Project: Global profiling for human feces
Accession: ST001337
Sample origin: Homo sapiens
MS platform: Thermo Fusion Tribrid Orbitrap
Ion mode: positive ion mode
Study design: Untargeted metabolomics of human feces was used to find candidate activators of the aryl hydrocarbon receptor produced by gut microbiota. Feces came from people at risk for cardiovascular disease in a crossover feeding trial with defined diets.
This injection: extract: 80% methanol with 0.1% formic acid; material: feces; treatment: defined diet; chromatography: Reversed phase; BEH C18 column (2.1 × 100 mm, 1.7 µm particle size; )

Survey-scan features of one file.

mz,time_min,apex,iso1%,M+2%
234.124,3.45,1.3e5,-,-
196.061,3.45,1.3e5,-,-
238.163,3.45,1.1e5,-,-
199.144,3.45,9.5e4,-,-
188.071,3.47,1.4e6,11,-
218.139,3.47,9.6e5,-,-
285.156,3.47,6.6e5,-,-
373.192,3.47,2.6e5,-,-
332.182,3.47,1.6e5,-,-
249.160,3.47,1.6e5,-,-
157.105,3.47,1.0e5,-,-
308.150,3.47,9.3e4,-,-
343.198,3.49,2.1e6,13,-
232.118,3.49,6.5e5,-,-
254.139,3.49,3.8e5,-,-
339.192,3.49,3.0e5,-,-
232.133,3.49,9.7e4,-,-
229.155,3.51,1.5e6,13,-
216.123,3.51,1.0e6,-,-
274.201,3.51,2.8e5,-,-
272.113,3.51,2.3e5,-,-
296.149,3.51,2.2e5,-,-
242.139,3.51,1.6e5,-,-
354.202,3.51,1.5e5,-,-
273.123,3.51,1.4e5,-,-
238.144,3.51,1.4e5,-,-
258.113,3.51,1.3e5,-,-
359.193,3.53,9.1e5,-,-
141.091,3.53,3.0e5,-,-
326.196,3.53,1.8e5,-,-
369.202,3.53,1.5e5,-,-
191.118,3.53,1.5e5,-,-
365.171,3.53,1.1e5,-,-
241.071,3.53,1.1e5,-,-
98.984,3.53,9.8e4,-,-
319.151,3.55,2.1e6,14,-
290.124,3.55,4.4e5,-,-
204.160,3.55,3.5e5,-,-
130.065,3.55,2.2e5,-,-
225.087,3.55,1.7e5,-,-
387.188,3.55,1.5e5,-,-
401.743,3.55,1.4e5,-,-
208.061,3.55,1.3e5,-,-
306.181,3.55,1.2e5,-,-
162.092,3.55,1.1e5,-,-
274.176,3.55,1.0e5,-,-
266.139,3.57,1.3e6,13,-
204.102,3.57,4.0e5,-,-
263.103,3.57,1.6e5,-,-
361.140,3.57,1.3e5,-,-
282.109,3.57,1.2e5,-,-
184.133,3.57,1.0e5,-,-
299.161,3.57,1.0e5,-,-
134.081,3.57,9.6e4,-,-
250.144,3.57,9.3e4,-,-
251.139,3.58,7.5e5,-,-
268.118,3.58,5.0e5,-,-
201.076,3.58,3.8e5,-,-
285.145,3.58,3.1e5,-,-
261.124,3.58,2.9e5,-,-
244.097,3.58,2.8e5,-,-
188.038,3.58,2.4e5,-,-
248.149,3.58,2.2e5,-,-
356.218,3.58,1.9e5,-,-
235.144,3.58,1.6e5,-,-
334.176,3.58,1.5e5,-,-
304.187,3.58,1.4e5,-,-
283.165,3.58,1.2e5,-,-
302.139,3.58,1.1e5,-,-
129.074,3.58,1.1e5,-,-
298.165,3.58,1.1e5,-,-
286.176,3.58,1.1e5,-,-
181.134,3.58,1.0e5,-,-
203.082,3.58,9.8e4,-,-
211.083,3.60,9.8e5,-,-
293.150,3.60,9.2e5,15,-
236.092,3.60,8.5e5,-,-
253.118,3.60,7.8e5,-,-
272.169,3.60,7.5e5,-,-
278.102,3.60,5.8e5,-,-
255.170,3.60,4.6e5,-,-
316.155,3.60,4.4e5,-,-
256.118,3.60,4.1e5,-,-
309.181,3.60,3.9e5,-,-
294.192,3.60,3.7e5,-,-
277.155,3.60,3.7e5,-,-
265.155,3.60,3.5e5,-,-
341.182,3.60,2.8e5,-,-
334.197,3.60,2.8e5,-,-
296.113,3.60,2.6e5,-,-
192.066,3.60,2.6e5,-,-
320.711,3.60,2.3e5,-,-
285.108,3.60,2.2e5,-,-
251.174,3.60,2.1e5,-,-
264.160,3.60,2.1e5,-,-
337.176,3.60,1.9e5,-,-
264.087,3.60,1.8e5,-,-
340.187,3.60,1.5e5,-,-
310.140,3.60,1.2e5,-,-
324.156,3.60,1.1e5,-,-
371.182,3.60,1.0e5,-,-
328.139,3.60,1.0e5,-,-
297.097,3.60,9.6e4,-,-
354.166,3.60,9.4e4,-,-
211.108,3.62,5.2e5,-,-
241.118,3.62,3.9e5,-,-
112.112,3.62,2.7e5,-,-
314.171,3.62,2.0e5,-,-
398.218,3.62,2.0e5,-,-
175.076,3.62,1.0e5,-,-
160.076,3.62,9.9e4,-,-
181.050,3.64,8.5e5,-,-
139.039,3.64,8.1e5,-,-
202.108,3.64,3.1e5,-,-
336.144,3.64,2.1e5,-,-
380.134,3.64,2.1e5,-,-
218.118,3.64,2.0e5,-,-
230.660,3.64,1.6e5,-,-
287.160,3.64,1.3e5,-,-
170.154,3.64,1.1e5,-,-
262.129,3.66,1.2e6,12,-
198.113,3.66,9.2e5,-,-
309.157,3.66,7.7e5,35,-
267.134,3.66,6.3e5,-,-
166.050,3.66,4.0e5,-,-
357.177,3.66,1.7e5,-,-
220.118,3.66,1.7e5,-,-
311.197,3.66,1.5e5,-,-
320.186,3.66,1.4e5,-,-
111.969,3.66,1.2e5,-,-
206.081,3.66,1.2e5,-,-
235.060,3.66,1.1e5,-,-
351.155,3.66,9.6e4,-,-
316.118,3.66,9.5e4,-,-
188.165,3.68,8.7e5,-,-
363.155,3.68,4.2e5,-,-
215.103,3.68,2.4e5,-,-
231.086,3.68,9.7e4,-,-
285.192,3.68,9.7e4,-,-
317.207,3.70,1.9e6,15,-
277.118,3.70,1.1e6,17,-
167.082,3.70,6.2e5,-,-
288.123,3.70,3.6e5,-,-
243.077,3.70,2.7e5,-,-
284.149,3.70,2.4e5,-,-
314.208,3.70,2.3e5,-,-
347.124,3.70,2.2e5,-,-
206.045,3.70,1.9e5,-,-
223.060,3.70,1.8e5,-,-
240.134,3.70,1.8e5,-,-
377.179,3.70,1.5e5,-,-
178.281,3.70,1.4e5,-,-
326.160,3.70,1.2e5,-,-
251.091,3.70,9.2e4,-,-
386.229,3.72,1.1e6,-,-
343.187,3.72,6.1e5,-,-
333.156,3.72,6.1e5,-,-
151.076,3.72,4.8e5,-,-
195.123,3.72,3.7e5,-,-
292.118,3.72,3.5e5,-,-
169.086,3.72,2.9e5,-,-
223.118,3.72,2.4e5,-,-
144.081,3.72,2.1e5,-,-
245.161,3.72,1.9e5,-,-
371.193,3.72,1.7e5,-,-
230.118,3.72,1.4e5,-,-
352.139,3.72,1.3e5,-,-
373.208,3.72,1.2e5,-,-
199.144,3.72,1.2e5,-,-
133.105,3.72,9.7e4,-,-
188.071,3.74,9.4e5,-,-
247.144,3.74,6.9e5,-,-
123.081,3.74,3.1e5,-,-
249.087,3.74,3.0e5,-,-
232.665,3.74,2.6e5,-,-
187.097,3.74,1.7e5,-,-
257.186,3.74,1.1e5,-,-
132.066,3.74,9.9e4,-,-
149.082,3.74,9.8e4,-,-
301.145,3.74,9.7e4,-,-
220.108,3.76,2.4e5,-,-
238.119,3.76,2.1e5,-,-
312.181,3.76,1.5e5,-,-
381.202,3.76,1.5e5,-,-
260.128,3.76,1.3e5,-,-
319.129,3.76,1.3e5,-,-
180.066,3.78,8.2e5,-,-
221.081,3.78,3.2e5,-,-
339.155,3.78,2.4e5,-,-
174.055,3.78,1.9e5,-,-
201.160,3.78,1.7e5,-,-
337.186,3.78,1.4e5,-,-
370.150,3.78,1.0e5,-,-
227.128,3.78,1.0e5,-,-
221.128,3.78,9.7e4,-,-
341.171,3.80,2.2e6,16,-
113.964,3.80,1.7e6,-,-
184.097,3.80,1.1e6,-,-
163.039,3.80,7.4e5,-,-
325.071,3.80,5.5e5,-,-
